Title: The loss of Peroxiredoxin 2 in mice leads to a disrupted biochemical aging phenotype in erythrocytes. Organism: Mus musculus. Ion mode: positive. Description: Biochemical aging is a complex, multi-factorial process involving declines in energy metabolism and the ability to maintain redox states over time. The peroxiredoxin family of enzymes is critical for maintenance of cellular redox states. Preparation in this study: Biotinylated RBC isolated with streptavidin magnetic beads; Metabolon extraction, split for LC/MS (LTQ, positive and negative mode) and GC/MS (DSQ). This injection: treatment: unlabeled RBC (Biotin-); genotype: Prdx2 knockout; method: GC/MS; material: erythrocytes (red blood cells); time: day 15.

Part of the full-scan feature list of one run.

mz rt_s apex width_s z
106.2 884 1.9e6 2 -
118.1 884 1.7e6 2 -
134.1 884 1.6e6 2 -
215.2 884 1.6e6 1 -
157.2 884 1.6e6 1 -
175.2 884 1.6e6 1 -
189.2 884 1.5e6 1 -
127.2 884 1.5e6 2 -
158.2 884 1.5e6 1 -
108.1 884 1.5e6 2 -
77.1 884 1.4e6 2 -
155.1 884 1.4e6 2 -
233.2 884 1.3e6 2 -
199.2 884 1.3e6 1 -
56.2 884 1.3e6 2 -
326.5 884 1.2e6 2 -
115.1 884 1.2e6 1 -
367.3 884 1.2e6 1 -
171.2 884 1.1e6 2 -
185.2 884 1.1e6 1 -
116.1 884 1.1e6 1 -
187.2 884 9.7e5 1 -
162.2 884 9.4e5 2 -
174.2 884 9.2e5 1 -
141.2 884 9.2e5 1 -
274.4 884 8.2e5 2 -
197.2 884 7.8e5 1 -
78.1 884 7.8e5 1 -
228.3 884 7.2e5 1 -
68.1 884 7.2e5 1 -
229.3 884 6.8e5 1 -
181.2 884 6.7e5 1 -
169.2 884 6.6e5 2 -
156.2 884 6.6e5 1 -
101.1 884 6.5e5 1 -
200.2 884 6.3e5 1 -
227.3 884 6.0e5 2 -
186.2 884 6.0e5 2 -
351.8 884 5.7e5 1 -
183.2 884 5.5e5 1 -
